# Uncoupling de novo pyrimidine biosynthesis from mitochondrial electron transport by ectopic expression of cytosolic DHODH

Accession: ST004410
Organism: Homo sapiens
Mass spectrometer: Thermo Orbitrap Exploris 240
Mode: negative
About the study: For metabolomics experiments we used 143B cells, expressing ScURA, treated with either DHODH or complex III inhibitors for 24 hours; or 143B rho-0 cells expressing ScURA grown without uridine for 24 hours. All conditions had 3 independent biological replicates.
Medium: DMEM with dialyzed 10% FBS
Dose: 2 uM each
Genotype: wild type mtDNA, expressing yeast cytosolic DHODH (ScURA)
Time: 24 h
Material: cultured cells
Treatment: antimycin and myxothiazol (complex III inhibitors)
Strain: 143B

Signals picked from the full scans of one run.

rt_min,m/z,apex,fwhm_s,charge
13.14,470.879,1.9e5,8,-
13.14,582.804,1.7e5,6,-
13.16,269.249,2.6e5,8,-
13.16,74.025,2.5e5,74,-
13.17,60.009,7.2e5,51,-
13.17,410.849,2.0e5,9,-
13.19,176.961,3.0e5,53,-
13.19,230.914,2.8e5,53,-
13.19,406.840,2.2e5,6,-
13.19,143.108,1.7e5,11,-
13.21,128.035,1.7e5,8,-
13.21,768.794,1.6e5,9,-
13.22,702.848,3.1e5,31,-
13.22,392.876,2.7e5,81,-
13.22,281.161,2.3e5,10,-
13.24,213.150,1.4e5,8,-
13.25,428.822,2.0e5,16,-
13.25,85.030,2.0e5,8,-
13.27,226.864,4.5e5,28,-
13.27,214.937,3.4e5,23,-
13.28,143.071,2.1e5,25,-
13.28,165.041,2.0e5,8,-
13.28,121.030,1.6e5,5,-
13.30,272.924,8.3e5,38,-
13.30,430.993,1.6e5,14,-
13.31,90.971,2.0e5,22,-
13.31,170.997,1.8e5,8,-
13.33,199.000,1.4e5,4,-
13.36,285.271,1.9e5,15,-
13.36,407.838,1.4e5,7,-
13.38,550.842,1.4e5,6,-
13.39,372.890,4.0e5,25,-
13.39,648.824,2.2e5,10,-
13.41,344.319,2.1e5,17,-
13.44,60.986,6.0e5,12,-
13.44,406.840,2.1e5,27,-
13.44,218.921,1.6e5,8,-
13.46,194.906,1.2e6,8,-
13.46,196.895,7.7e5,6,-
13.46,60.999,6.0e5,6,-
13.46,87.045,2.6e5,29,-
13.46,270.215,2.3e5,8,-
13.46,84.009,2.3e5,18,-
13.46,199.000,1.3e5,13,-
13.49,550.842,2.2e5,8,-
13.49,768.794,1.9e5,8,-
13.49,293.176,1.4e5,5,-
13.52,60.981,2.5e5,29,-
13.52,213.150,2.2e5,11,-
13.52,61.005,2.2e5,7,-
13.52,71.014,1.8e5,14,-
13.53,636.848,2.1e5,31,-
13.55,101.061,1.5e6,66,-
13.55,570.835,1.8e5,21,-
13.60,271.228,1.7e5,24,-
13.60,407.837,1.5e5,27,-
13.61,96.960,2.2e5,9,-
13.61,658.829,1.8e5,7,-
13.63,213.186,2.2e5,9,-
13.63,272.887,2.0e5,29,-
13.63,392.876,1.7e5,11,-
13.64,239.140,2.6e5,67,-
13.66,702.848,2.9e5,5,-
13.66,199.134,2.1e5,68,-
13.66,199.098,1.7e5,7,-
13.66,82.030,1.6e5,22,-
13.66,171.066,1.3e5,9,-
13.66,165.041,1.2e5,8,-
13.67,85.030,2.1e5,41,-
13.67,185.155,2.0e5,62,-
13.67,90.971,1.9e5,16,-
13.69,60.999,4.2e5,12,-
13.71,61.001,6.2e5,8,-
13.71,184.961,2.3e5,40,-
13.71,61.006,1.7e5,27,-
13.71,131.071,1.6e5,20,-
13.74,61.008,1.7e5,9,-
13.74,60.969,1.6e5,12,-
13.74,213.149,1.4e5,8,-
13.74,185.082,1.3e5,7,-
13.75,60.999,5.3e5,6,-
13.75,218.920,1.5e5,9,-
13.77,60.991,1.2e6,5,-
13.77,270.216,1.2e5,11,-
13.78,388.867,2.3e5,35,-
13.78,410.849,1.2e5,15,-
13.81,548.854,1.7e5,55,-
13.83,116.929,1.1e6,5,-
13.83,196.895,2.5e5,8,-
13.83,392.876,1.8e5,16,-
13.85,768.794,2.8e5,31,-
13.85,735.821,2.6e5,42,-
13.85,470.879,1.7e5,21,-
13.86,234.936,2.9e5,32,-
13.86,410.858,1.5e5,11,-
13.88,60.987,5.8e5,10,-
13.88,394.871,2.1e5,12,-
13.88,570.836,1.5e5,7,-
13.91,61.000,4.2e5,5,-
13.91,96.960,2.4e5,15,-
13.92,60.987,6.7e5,4,-
13.92,270.869,1.3e5,7,-
13.94,746.813,4.7e5,10,-
13.94,216.925,2.4e5,16,-
13.94,285.271,2.1e5,6,-
13.94,165.041,1.8e5,16,-
13.94,438.848,1.4e5,7,-
13.96,372.890,2.4e5,13,-
13.96,350.913,1.9e5,6,-
13.99,78.959,5.3e5,7,-
13.99,647.839,2.7e5,13,-
13.99,428.822,2.2e5,32,-
13.99,84.009,1.8e5,35,-
13.99,406.840,1.7e5,7,-
14.00,89.043,1.8e5,21,-
14.02,60.986,6.5e5,15,-
14.02,60.999,3.5e5,35,-
14.02,213.149,1.6e5,6,-
14.03,636.848,3.4e5,7,-
14.03,166.994,2.6e5,6,-
14.03,570.836,1.5e5,4,-
14.05,239.140,2.3e5,22,-
14.08,570.848,8.0e5,65,-
14.08,790.775,2.3e5,7,-
14.08,143.071,2.2e5,40,-
14.08,293.176,1.7e5,5,-
14.08,294.915,9.7e4,8,-
14.10,185.155,1.4e5,7,-
14.11,196.895,3.7e5,14,-
14.11,234.936,2.3e5,9,-
14.11,394.871,1.8e5,10,-
14.13,394.884,1.0e6,37,-
14.13,592.830,5.9e5,20,-
14.14,112.986,1.3e6,97,-
14.14,614.812,3.2e5,8,-
14.14,199.134,1.6e5,8,-
14.16,636.794,4.9e5,9,-
14.16,162.960,2.5e5,7,-
14.17,416.866,1.1e6,8,-
14.17,226.865,4.0e5,14,-
14.17,163.062,2.6e5,19,-
14.17,544.812,2.5e5,4,-
14.19,438.848,8.0e5,6,-
14.19,346.866,4.2e5,5,-
14.19,478.840,3.7e5,6,-
14.19,87.045,2.3e5,12,-
14.21,452.831,6.0e5,6,-
14.21,419.845,5.3e5,5,-
14.21,324.885,5.0e5,8,-
14.21,566.794,3.1e5,5,-
14.21,335.876,3.0e5,5,-
14.21,366.862,2.9e5,4,-
14.21,672.758,1.3e5,5,-
14.22,472.827,9.1e5,4,-
14.22,558.795,6.2e5,6,-
14.22,399.848,5.9e5,5,-
14.22,505.813,5.5e5,7,-
14.22,551.790,2.3e5,4,-
14.22,586.798,1.7e5,6,-
14.24,393.863,1.4e6,7,-
14.24,446.845,1.4e6,7,-
14.24,426.849,1.2e6,5,-
14.24,479.831,1.1e6,5,-
14.24,664.759,7.5e5,4,-
14.24,631.773,5.9e5,5,-
14.24,525.809,5.6e5,5,-
14.24,642.778,4.0e5,7,-
14.24,611.777,3.2e5,7,-
14.24,717.741,2.6e5,5,-
14.24,404.869,2.1e5,10,-
14.24,102.056,1.5e5,10,-
14.24,131.071,1.3e5,11,-
14.25,638.778,7.0e5,8,-
14.25,797.724,3.6e5,6,-
14.25,770.723,3.5e5,5,-
14.25,627.787,3.4e5,4,-
14.25,684.756,2.3e5,5,-
14.25,658.110,1.7e5,4,-
14.25,131.035,1.4e5,7,-
14.27,585.796,1.1e6,7,-
14.27,736.082,3.9e5,11,-
14.27,532.813,3.0e5,4,-
14.27,213.149,1.7e5,10,-
14.28,94.981,5.1e5,34,-
14.28,744.742,4.9e5,26,-
14.28,806.724,4.1e5,6,-
14.30,842.045,4.8e5,4,-
14.30,271.228,1.9e5,30,-
14.31,86.975,6.8e5,11,-
14.31,771.403,3.4e5,7,-
14.33,218.920,6.4e5,7,-
14.33,61.000,5.7e5,7,-
14.33,102.990,1.8e5,6,-
14.35,207.953,3.0e5,4,-
14.36,61.002,2.1e5,19,-
14.38,128.997,2.7e5,9,-
14.41,605.792,9.6e5,7,-
14.42,499.827,8.7e5,19,-
14.42,61.988,4.5e5,5,-
14.42,246.898,4.5e5,10,-
14.42,700.760,4.1e5,16,-
14.42,100.217,4.0e5,7,-
14.44,373.867,9.8e5,20,-
14.44,340.881,9.3e5,15,-
14.44,83.724,3.9e5,16,-
14.45,696.778,1.2e6,7,-
14.45,430.848,1.1e6,23,-
14.45,91.637,6.6e5,8,-
14.45,352.861,4.7e5,13,-
14.45,287.899,4.5e5,20,-
14.45,142.982,3.4e5,13,-
14.47,426.849,1.5e6,21,-
14.47,711.433,1.1e6,11,-
14.47,691.760,9.3e5,7,-
14.47,648.118,8.3e5,15,-
14.47,638.778,7.6e5,19,-
14.47,334.882,7.1e5,13,-
14.47,124.002,2.6e5,6,-
14.49,547.828,1.4e6,17,1
14.49,585.795,1.1e6,16,-
14.49,226.864,9.8e5,21,-
14.49,719.429,8.9e5,14,-
14.49,79.863,7.7e5,12,-
14.49,186.972,7.2e5,16,-
14.49,795.415,6.5e5,6,-
14.49,86.975,6.2e5,4,-
14.49,852.716,6.1e5,12,-
14.49,895.367,5.9e5,19,-
14.49,521.822,5.5e5,9,-
14.49,768.082,5.2e5,8,-
14.49,750.262,4.1e5,12,-
14.49,720.264,3.7e5,8,-
14.50,183.984,1.4e6,12,-
14.50,864.717,1.3e6,12,-
14.50,732.426,1.0e6,5,-
14.50,552.809,8.3e5,16,-
14.50,855.725,7.1e5,12,-
14.50,420.863,6.5e5,15,-
14.50,82.975,4.5e5,21,-
14.50,362.890,4.2e5,16,-
14.50,392.854,3.9e5,15,-
14.50,644.298,3.5e5,6,-
14.50,91.971,2.5e5,8,-
14.52,825.226,1.4e6,12,-
14.52,479.831,1.2e6,17,-
14.52,315.401,1.2e6,11,-
14.52,335.398,1.1e6,17,-
14.52,145.984,1.0e6,22,-
14.52,658.774,7.7e5,11,-
14.52,797.724,7.6e5,9,-
14.52,674.797,7.3e5,13,-
14.52,62.202,7.0e5,7,-
14.52,711.756,6.3e5,18,-
14.52,454.852,6.0e5,12,-
14.52,85.750,3.7e5,14,-
14.52,190.955,3.3e5,19,-
14.53,393.863,1.5e6,19,-
14.53,767.747,1.5e6,7,-
14.53,387.877,1.5e6,9,-
14.53,780.761,1.2e6,8,-
14.53,655.289,1.1e6,9,2
14.53,739.427,8.5e5,10,-
14.53,845.222,8.5e5,14,2
14.53,752.767,8.4e5,8,-
14.53,547.326,8.2e5,13,-
14.53,271.938,7.7e5,8,-
14.53,342.895,7.1e5,23,-
14.53,692.781,7.1e5,16,-
14.53,76.198,7.0e5,12,-
14.53,774.748,6.4e5,10,-
14.53,100.217,6.3e5,7,-
14.53,64.424,5.8e5,14,-
14.53,586.817,5.7e5,9,-
14.53,311.930,5.3e5,9,-
14.53,810.070,4.9e5,19,-
14.53,811.760,4.8e5,5,-
14.53,860.715,3.7e5,10,-
14.53,87.972,2.4e5,6,-
14.55,442.864,1.5e6,19,-
14.55,643.797,1.4e6,12,-
14.55,527.330,1.2e6,8,-
14.55,446.845,1.2e6,17,-
14.55,296.908,1.1e6,15,-
14.55,866.716,9.7e5,8,-
14.55,91.637,9.1e5,11,-
14.55,303.909,9.0e5,13,-
14.55,732.760,8.6e5,9,-
14.55,270.929,8.6e5,18,-
14.55,378.885,7.6e5,18,-
14.55,536.813,7.4e5,24,-
14.55,73.976,7.4e5,12,-
14.55,833.743,7.1e5,6,-
14.55,70.311,6.2e5,16,-
14.55,705.771,6.1e5,11,-
14.55,320.885,5.0e5,13,-
14.55,180.926,5.0e5,22,-
14.55,204.971,4.9e5,12,-
14.55,208.954,4.8e5,21,-
14.55,800.769,4.1e5,6,-
14.55,708.271,3.9e5,11,-
14.55,124.972,3.8e5,24,-
14.55,110.216,2.9e5,6,-
14.56,897.703,1.3e6,7,-
14.56,716.788,1.2e6,5,-
14.56,226.862,1.2e6,21,-
14.56,683.774,1.2e6,8,3
14.56,789.738,1.1e6,12,-
14.56,205.966,9.1e5,10,-
14.56,825.059,8.5e5,8,-
14.56,724.773,8.2e5,8,-
14.56,621.814,7.0e5,14,-
14.56,769.770,6.4e5,14,-
14.56,822.752,6.3e5,7,-
14.56,286.890,4.5e5,19,-
14.56,82.975,4.5e5,23,-
14.56,758.777,4.1e5,18,-
14.56,537.832,4.0e5,11,-
14.58,696.779,1.4e6,6,-
14.58,590.814,1.3e6,16,-
14.58,400.850,1.0e6,8,-
14.58,60.759,1.0e6,15,-
14.58,704.106,1.0e6,13,-
14.58,746.755,9.7e5,11,-
14.58,470.841,8.9e5,24,-
14.58,873.711,5.2e5,7,3
14.58,82.085,3.8e5,14,-
14.60,696.771,1.5e6,11,-
14.60,269.928,1.2e6,20,-
14.60,614.800,1.2e6,13,-
14.60,228.925,1.1e6,10,-
14.60,100.002,1.0e6,18,-
14.60,719.095,1.0e6,14,-
14.60,878.208,9.8e5,14,-
14.60,817.398,8.3e5,8,-
14.60,803.070,7.9e5,11,-
14.60,790.072,7.0e5,17,-
14.60,825.392,6.1e5,15,-
14.60,298.906,5.9e5,21,-
14.60,100.218,5.7e5,5,-
14.60,760.095,5.3e5,7,-
14.60,165.973,4.6e5,11,-
14.60,602.307,3.8e5,7,-
14.61,354.891,1.2e6,12,-
14.61,454.351,1.0e6,7,-
14.61,207.953,7.1e5,7,-
14.61,632.806,5.5e5,8,-
14.61,83.724,4.9e5,14,-
14.61,627.787,3.6e5,8,-
14.63,865.370,3.4e5,6,-
14.64,364.877,1.0e6,13,-
14.64,228.940,8.3e5,10,-
14.64,832.712,7.4e5,8,-
14.64,404.869,3.0e5,20,-
14.64,794.728,2.6e5,6,-
14.66,236.931,1.2e6,34,-
14.66,86.975,6.6e5,10,-
14.66,662.775,5.2e5,7,-
14.66,142.982,3.9e5,7,-
14.66,609.791,3.7e5,6,-
14.66,694.263,3.5e5,6,-
14.66,885.694,3.4e5,4,-
14.67,693.761,1.1e6,8,-
14.67,799.726,1.0e6,6,-
14.67,779.730,9.5e5,6,-
14.67,167.961,3.4e5,18,-
14.67,524.804,2.4e5,7,-
14.69,726.748,1.4e6,7,-
14.69,673.766,1.4e6,7,-
14.69,840.699,1.3e6,8,-
14.69,734.735,1.1e6,7,-
14.69,746.744,1.0e6,5,-
14.69,342.882,9.7e5,9,-
14.69,587.797,8.2e5,7,-
14.69,595.784,5.7e5,7,-
14.70,567.801,1.4e6,7,-
14.70,461.836,9.1e5,8,-
14.70,409.356,5.4e5,7,2
14.70,534.815,4.7e5,7,-
14.70,356.373,3.9e5,8,-
14.70,818.717,2.5e5,6,-
14.70,434.836,2.3e5,6,-
14.72,701.748,6.2e5,5,-
14.72,575.788,4.9e5,7,-
14.72,245.909,4.7e5,10,-
14.72,376.370,3.9e5,9,-
14.72,787.716,3.4e5,5,-
14.73,681.752,7.1e5,5,-
14.73,500.824,6.6e5,6,-
14.73,180.932,5.6e5,4,-
14.73,648.767,5.2e5,4,-
14.73,656.754,4.8e5,5,-
14.73,754.732,4.6e5,7,-
14.73,668.763,4.5e5,7,-
14.73,302.891,4.0e5,9,-
14.73,486.815,3.6e5,6,-
14.73,496.826,2.1e5,4,-
14.75,424.828,1.4e6,6,-
14.75,383.855,1.0e6,6,-
14.75,328.888,9.5e5,8,-
14.75,856.673,8.8e5,6,-
